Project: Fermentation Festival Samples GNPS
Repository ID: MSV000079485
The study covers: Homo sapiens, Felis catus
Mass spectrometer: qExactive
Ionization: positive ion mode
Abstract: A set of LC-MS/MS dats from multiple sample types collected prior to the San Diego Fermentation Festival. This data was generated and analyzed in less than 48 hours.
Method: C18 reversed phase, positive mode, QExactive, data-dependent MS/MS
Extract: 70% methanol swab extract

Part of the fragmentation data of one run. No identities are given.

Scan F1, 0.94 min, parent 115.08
#ProductMz  rel_int
103.016  100.0

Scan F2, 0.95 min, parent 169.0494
#ProductMz  rel_int
107.086  1.0
109.029  28.6
109.065  1.5
111.008  5.8
111.044  4.0
123.081  2.1
125.060  5.7
126.031  18.1
141.055  100.0
151.039  2.4
154.026  5.7
169.049  75.3

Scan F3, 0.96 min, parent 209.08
#ProductMz  rel_int
105.070  3.7
107.086  6.2
109.065  8.7
109.101  4.0
121.065  4.8
121.101  7.0
123.081  14.2
125.060  7.0
125.096  4.2
133.101  7.0
135.080  5.8
145.101  3.8
149.060  6.5
149.096  9.9
149.133  3.7
151.039  3.5
151.076  7.6
151.112  9.0
163.111  4.8
167.106  3.4
173.132  3.8
177.054  6.9
178.062  5.0
181.086  3.2
191.070  4.8
191.107  6.0
194.057  9.9
209.078  100.0

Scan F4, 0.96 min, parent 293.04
#ProductMz  rel_int
116.966  0.5
123.044  0.8
139.039  0.5
139.982  1.1
154.993  0.6
177.076  0.5
195.088  0.8
231.035  1.7
240.009  1.0
266.997  0.7
275.025  30.1
279.020  3.1
281.012  0.7
287.995  0.8
293.036  100.0

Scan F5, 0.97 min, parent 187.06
#ProductMz  rel_int
105.070  1.5
109.029  4.6
112.016  3.1
123.081  13.9
127.039  40.9
127.075  2.3
141.055  16.7
141.091  3.2
151.075  4.5
155.034  100.0
169.049  3.8
169.086  2.6
187.060  4.7

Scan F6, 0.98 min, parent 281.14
#ProductMz  rel_int
116.966  12.1
163.039  8.3
165.053  13.2
165.090  10.9
174.969  17.5
177.091  11.4
181.048  9.5
181.085  14.2
186.969  14.1
191.069  13.1
204.077  17.8
205.085  11.0
206.057  16.1
209.080  11.7
219.098  11.6
221.080  61.7
223.093  62.2
235.095  12.7
241.037  11.6
245.030  10.5
248.067  14.5
251.124  34.2
263.039  100.0
263.093  74.8
263.122  64.2
271.089  11.8

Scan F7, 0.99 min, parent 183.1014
#ProductMz  rel_int
101.060  4.8
105.034  4.0
105.070  5.8
107.050  1.3
107.086  1.2
109.065  6.2
109.101  16.7
113.060  3.0
113.964  60.2
119.086  19.5
121.101  2.8
123.044  26.9
123.080  60.9
125.060  79.0
127.075  15.1
131.974  7.8
137.096  55.0
140.047  5.7
141.091  12.8
141.959  17.3
141.977  6.0
147.080  30.1
147.117  1.4
155.070  11.0
155.106  28.2
159.969  8.3
165.091  100.0
183.101  65.3

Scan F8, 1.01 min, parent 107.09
#ProductMz  rel_int
105.045  8.3
105.070  100.0

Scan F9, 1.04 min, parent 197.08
#ProductMz  rel_int
105.070  2.0
107.086  3.3
109.065  3.9
109.101  3.3
110.036  2.0
110.071  2.9
111.044  1.7
119.085  2.9
125.060  31.3
133.101  5.7
135.117  3.9
137.060  4.6
137.096  6.7
138.066  19.8
139.070  13.4
140.072  27.9
149.060  1.9
151.039  100.0
151.075  7.9
151.111  4.0
161.096  4.1
179.070  42.5
179.106  13.4
182.057  4.0

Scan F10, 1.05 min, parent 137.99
#ProductMz  rel_int
110.072  14.6
114.971  100.0
123.042  3.2
137.987  66.3

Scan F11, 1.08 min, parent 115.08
#ProductMz  rel_int
101.082  100.0
104.031  93.2

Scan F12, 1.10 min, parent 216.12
#ProductMz  rel_int
111.081  3.1
133.008  1.8
135.081  8.2
139.075  6.8
153.091  6.0
163.075  11.7
174.937  2.0
181.086  100.0
192.948  13.0
198.149  8.6
199.096  19.3

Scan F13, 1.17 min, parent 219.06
#ProductMz  rel_int
100.048  2.9
108.027  3.1
119.085  2.6
150.011  2.6
154.932  3.3
166.094  10.3
172.943  12.8
173.096  3.6
177.933  12.1
184.105  35.9
189.091  2.8
190.952  5.6
191.058  4.9
193.013  3.0
194.944  21.0
195.943  100.0
201.002  15.1
203.142  4.5
210.230  2.7
213.953  4.4
219.063  13.7

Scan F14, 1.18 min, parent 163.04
#ProductMz  rel_int
116.966  17.6
117.034  2.0
135.044  4.3
139.982  100.0
145.028  3.6
163.039  10.2

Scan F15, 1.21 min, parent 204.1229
#ProductMz  rel_int
105.071  5.3
109.065  2.9
115.920  3.1
116.071  3.5
116.967  4.1
123.081  100.0
127.076  3.4
139.982  51.2
141.091  28.9
151.075  64.4
169.086  68.8
187.096  88.9

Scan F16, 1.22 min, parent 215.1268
#ProductMz  rel_int
107.086  2.7
109.065  14.2
109.102  10.9
111.081  3.5
118.963  11.0
119.085  3.2
127.076  3.9
127.112  47.7
133.101  10.1
137.096  14.3
151.075  4.3
151.112  16.1
155.107  36.1
161.096  3.3
179.106  27.8
197.117  20.6
215.125  100.0

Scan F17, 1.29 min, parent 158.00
#ProductMz  rel_int
102.092  1.7
106.992  82.2
111.968  4.4
112.084  1.6
125.003  100.0
129.978  1.4
139.982  1.1
140.079  1.1
158.003  2.7

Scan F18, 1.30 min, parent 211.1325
#ProductMz  rel_int
105.034  9.2
105.070  10.9
107.086  14.4
109.065  68.9
109.101  14.0
111.081  11.5
123.080  12.7
125.060  19.9
133.101  36.3
135.080  88.8
147.080  8.9
147.117  8.7
149.060  12.9
151.039  10.4
151.075  7.0
151.112  44.1
153.091  57.9
165.091  8.9
165.127  9.6
169.122  100.0
175.111  24.7
179.069  9.5
182.907  4.5
190.934  10.4
193.085  15.1
193.122  36.8
200.918  51.7
211.131  23.1

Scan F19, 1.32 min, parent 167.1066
#ProductMz  rel_int
102.971  13.4
105.034  47.1
105.070  9.2
107.050  11.0
107.086  92.0
109.065  83.1
111.044  4.1
111.081  5.7
115.970  18.7
116.967  4.8
121.065  17.3
121.101  59.0
123.081  17.4
125.060  12.2
125.096  19.9
125.986  4.4
131.086  19.6
138.986  17.2
139.075  10.7
139.112  8.2
141.978  5.4
143.965  4.9
143.975  31.0
149.023  26.3
149.060  17.5
149.096  76.9
149.132  10.1
167.106  100.0

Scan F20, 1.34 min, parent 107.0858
#ProductMz  rel_int
105.045  7.8
105.070  53.1
107.086  100.0

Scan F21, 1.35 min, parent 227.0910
#ProductMz  rel_int
107.086  13.7
109.065  12.5
109.101  12.9
121.101  7.8
123.081  22.8
125.060  15.0
125.096  10.0
139.075  15.4
140.047  20.9
149.096  12.2
151.075  10.1
151.112  12.6
152.047  10.7
155.070  48.0
163.039  10.8
163.112  7.3
166.062  18.3
167.070  100.0
167.106  10.8
178.062  72.9
181.049  49.1
181.085  25.5
191.106  7.3
195.065  20.6
209.081  64.1
209.113  13.2
209.153  10.2
227.091  17.8

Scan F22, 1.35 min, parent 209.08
#ProductMz  rel_int
107.086  10.3
109.065  14.2
119.086  6.2
121.065  11.3
121.101  9.6
123.080  23.7
125.060  9.0
125.096  7.9
131.086  9.0
133.102  14.1
135.080  10.9
145.101  9.2
149.059  7.9
149.096  17.9
151.075  11.1
151.112  19.9
163.111  10.9
166.062  17.0
177.055  11.3
178.062  47.1
179.034  9.5
181.086  19.7
191.070  6.9
191.106  8.1
191.143  9.3
194.057  86.3
203.938  6.9
209.079  100.0

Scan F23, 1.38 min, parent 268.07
#ProductMz  rel_int
125.060  8.2
128.080  5.1
128.985  7.0
143.001  8.7
153.054  33.2
158.996  12.5
161.012  8.9
167.070  7.9
177.008  7.2
185.081  100.0
186.083  5.6
195.067  6.4
197.013  5.8
201.007  7.2
216.891  37.7
219.018  8.6
220.992  10.0
221.995  9.2
223.055  35.8
234.902  24.3
244.863  10.5
244.885  73.6
245.009  10.1

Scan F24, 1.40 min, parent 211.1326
#ProductMz  rel_int
105.034  14.1
105.070  9.7
107.086  14.2
109.065  82.9
109.101  12.6
111.081  16.4
123.080  15.0
125.060  24.0
133.101  41.9
135.080  54.8
140.047  9.8
147.080  7.8
147.117  8.2
149.059  13.6
151.075  8.5
151.112  39.9
153.091  57.5
165.091  12.6
165.127  16.3
169.122  100.0
175.112  25.3
179.069  8.2
182.908  12.0
190.934  13.2
193.085  16.0
193.122  32.1
200.918  48.5
211.131  29.9

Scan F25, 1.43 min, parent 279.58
#ProductMz  rel_int
110.976  8.0
116.986  9.5
124.991  7.9
143.001  13.1
149.023  100.0
153.054  32.7
158.997  19.4
161.012  9.5
167.070  7.8
170.057  8.3
170.996  7.3
177.007  14.2
183.065  8.8
185.012  12.1
185.081  96.4
189.007  9.2
195.065  4.8
200.918  11.8
201.007  8.2
203.023  7.4
211.054  8.9
219.018  12.0
223.055  20.3
228.912  8.5
232.060  10.1
237.027  8.0
256.908  7.9
261.026  7.3

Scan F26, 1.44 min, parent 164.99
#ProductMz  rel_int
100.953  3.6
105.034  2.8
105.070  1.6
109.102  2.3
116.966  8.0
118.963  14.8
119.050  2.0
119.086  4.7
123.044  1.3
123.081  4.1
133.064  1.1
137.096  5.3
139.982  6.5
140.983  1.7
141.978  100.0
147.044  12.2
147.080  4.0
159.988  1.0

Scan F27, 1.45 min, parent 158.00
#ProductMz  rel_int
102.092  1.8
106.992  80.8
111.969  5.9
112.084  1.5
125.003  100.0
158.003  2.8

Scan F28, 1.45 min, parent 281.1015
#ProductMz  rel_int
105.034  8.3
178.062  12.5
181.086  18.8
182.057  9.6
189.054  7.4
191.070  33.2
192.078  20.2
195.102  13.8
197.081  9.9
203.070  10.1
204.078  42.2
205.049  9.2
206.057  13.4
207.101  16.9
208.072  9.9
209.081  25.4
219.065  18.6
220.073  32.8
221.081  88.3
223.096  20.1
234.088  29.0
235.096  42.1
248.067  13.1
250.083  14.3
251.091  9.6
263.092  100.0
263.125  15.1
281.101  25.3

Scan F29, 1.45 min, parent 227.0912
#ProductMz  rel_int
107.086  6.3
109.065  8.0
109.101  6.5
121.101  5.7
123.081  16.5
125.060  7.8
125.096  6.6
135.044  5.4
139.075  17.6
140.047  18.0
151.075  8.4
151.111  9.3
152.047  8.8
155.070  39.2
163.039  8.8
166.062  18.8
167.070  100.0
167.106  6.9
178.062  57.1
181.049  39.6
181.085  19.2
183.065  5.1
195.065  16.5
196.073  5.9
209.081  64.2
209.116  7.6
209.153  7.2
227.091  16.8

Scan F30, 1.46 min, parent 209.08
#ProductMz  rel_int
107.086  9.7
109.065  9.0
109.102  5.5
121.065  8.8
121.101  8.8
123.081  24.8
125.060  6.9
125.097  8.1
131.085  6.5
133.101  9.0
149.060  8.2
149.096  14.9
149.132  5.5
151.039  6.8
151.075  11.9
151.112  18.0
163.112  6.2
166.062  18.6
177.054  10.5
178.062  58.2
179.033  19.1
181.086  20.3
191.070  7.5
191.107  8.2
191.143  6.1
194.057  100.0
203.938  6.9
209.079  91.6

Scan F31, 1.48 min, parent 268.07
#ProductMz  rel_int
106.038  9.8
116.967  8.5
143.001  7.9
153.055  38.0
158.997  8.8
185.081  100.0
216.891  63.5
220.992  7.6
221.994  29.6
223.055  8.7
234.902  15.7
244.886  76.6
245.012  13.6

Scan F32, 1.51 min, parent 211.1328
#ProductMz  rel_int
105.034  10.5
105.070  6.7
107.086  17.4
109.065  72.8
109.102  12.7
111.080  12.9
119.086  7.7
123.080  13.3
125.060  19.7
133.101  33.3
135.081  49.2
140.047  7.5
147.117  10.7
149.059  14.7
151.075  7.4
151.112  40.8
153.091  60.7
165.091  11.4
165.127  12.9
169.122  100.0
175.112  22.6
179.069  8.8
182.908  8.4
190.934  11.4
193.085  11.6
193.122  31.8
200.919  45.2
211.131  28.3

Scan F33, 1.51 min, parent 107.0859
#ProductMz  rel_int
105.045  2.9
105.070  50.0
107.086  100.0

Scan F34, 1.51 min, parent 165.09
#ProductMz  rel_int
100.952  4.2
105.034  2.4
105.070  1.2
109.102  1.9
116.966  8.0
118.963  14.4
119.049  1.7
119.086  4.2
123.044  1.4
123.080  4.6
137.096  4.8
139.982  6.4
140.982  1.5
141.978  100.0
147.044  11.5
147.080  4.1
165.090  7.4

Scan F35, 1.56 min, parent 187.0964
#ProductMz  rel_int
105.070  11.4
107.086  2.5
109.102  2.7
116.966  1.0
123.081  100.0
123.117  2.5
127.076  6.8
128.951  1.3
141.091  16.1
151.075  23.0
151.112  1.4
163.940  1.2
169.086  8.5
169.122  1.1
181.951  1.3
187.096  10.5

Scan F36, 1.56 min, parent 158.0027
#ProductMz  rel_int
102.092  1.6
106.992  80.8
111.969  6.3
112.076  1.0
113.964  1.3
123.021  1.4
125.003  100.0
132.026  1.8
158.003  3.4

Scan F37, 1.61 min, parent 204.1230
#ProductMz  rel_int
101.023  1.9
105.070  6.9
107.085  1.3
116.966  1.9
123.081  100.0
125.096  1.6
127.076  1.4
139.982  18.5
141.091  37.1
143.107  4.3
151.075  30.6
169.086  29.2
187.096  80.6

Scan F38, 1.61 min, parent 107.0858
#ProductMz  rel_int
105.045  2.5
105.070  50.8
107.086  100.0

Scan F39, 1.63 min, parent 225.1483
#ProductMz  rel_int
105.070  5.2
107.086  9.4
109.065  6.9
109.102  13.3
119.085  10.6
121.101  14.6
123.081  15.6
123.117  100.0
125.060  7.7
125.096  5.9
137.096  6.3
139.075  5.7
145.101  4.9
147.080  6.4
147.117  9.2
149.096  26.8
161.096  4.8
161.132  8.3
165.091  6.4
165.128  7.6
167.107  5.2
179.107  4.8
189.127  11.1
199.065  6.2
207.102  6.1
207.138  38.2
217.075  6.3
225.145  7.5

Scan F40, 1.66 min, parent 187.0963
#ProductMz  rel_int
101.024  1.5
105.070  11.4
109.065  1.1
123.081  100.0
127.075  2.5
133.064  2.3
141.091  17.0
151.075  24.4
169.086  8.9
187.096  9.4

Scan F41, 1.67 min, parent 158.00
#ProductMz  rel_int
102.092  1.6
106.992  81.6
111.969  5.5
125.003  100.0
158.003  5.7

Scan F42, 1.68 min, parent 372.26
#ProductMz  rel_int
133.086  100.0
177.112  22.9
239.148  4.6
283.175  3.6
285.009  13.7
286.010  42.7
327.201  13.4
328.813  3.1
356.074  3.2

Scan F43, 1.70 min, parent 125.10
#ProductMz  rel_int
105.070  9.7
107.086  68.4
109.065  4.8
125.096  100.0

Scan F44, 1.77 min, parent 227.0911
#ProductMz  rel_int
107.086  2.6
109.065  2.2
109.101  3.5
119.086  1.9
121.101  2.2
123.044  10.5
123.081  6.8
125.096  4.4
133.101  2.1
135.080  2.4
140.047  44.8
149.096  2.6
151.075  2.0
151.112  3.8
155.070  76.7
163.112  1.9
167.034  2.6
167.070  3.0
171.066  1.8
173.081  2.4
179.070  2.0
181.049  100.0
191.143  1.8
195.029  2.1
209.081  31.2
209.116  2.7
209.153  3.1
227.091  12.7

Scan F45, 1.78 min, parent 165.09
#ProductMz  rel_int
100.953  3.4
105.034  5.3
105.070  2.5
107.050  2.2
109.101  1.8
116.966  7.2
118.963  14.5
119.086  4.3
123.080  5.5
133.065  1.5
137.060  1.9
137.096  3.5
139.982  5.6
140.982  1.3
141.978  100.0
147.044  3.9
147.080  3.9
147.117  1.7
165.090  11.8

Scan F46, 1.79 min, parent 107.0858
#ProductMz  rel_int
105.045  2.1
105.070  49.7
107.086  100.0

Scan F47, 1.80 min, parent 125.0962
#ProductMz  rel_int
105.070  10.3
107.049  1.1
107.086  100.0
109.065  5.2
119.060  1.2
125.096  99.7

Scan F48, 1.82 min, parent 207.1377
#ProductMz  rel_int
105.070  7.2
107.086  17.7
109.065  4.9
109.101  3.6
113.060  4.3
119.086  15.4
121.101  12.6
123.080  43.8
123.117  4.6
131.086  5.6
133.101  5.1
135.081  3.7
135.117  6.8
137.096  4.2
147.080  5.0
147.117  12.8
149.096  100.0
151.148  4.3
155.977  2.8
161.096  5.7
161.132  16.4
165.090  2.9
165.127  15.1
171.117  3.5
189.091  3.2
189.127  19.7
196.904  2.9
207.138  71.1

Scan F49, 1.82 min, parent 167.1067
#ProductMz  rel_int
102.971  6.5
105.034  100.0
105.070  7.8
107.049  1.3
107.086  66.8
109.065  47.4
111.081  1.8
115.970  8.0
121.065  6.7
121.101  42.8
123.044  2.0
123.080  14.9
123.117  2.0
125.060  7.1
125.096  19.6
125.986  5.5
131.085  14.7
138.986  7.4
139.075  2.9
139.111  5.7
143.965  2.2
143.975  11.9
143.997  2.1
149.023  11.4
149.060  14.8
149.096  65.3
149.132  2.8
167.106  76.3

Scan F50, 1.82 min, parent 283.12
#ProductMz  rel_int
165.090  2.0
207.102  1.5
225.111  1.8
247.132  3.0
265.141  100.0

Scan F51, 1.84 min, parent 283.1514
#ProductMz  rel_int
207.102  0.6
247.132  1.2
265.141  37.0
283.151  100.0
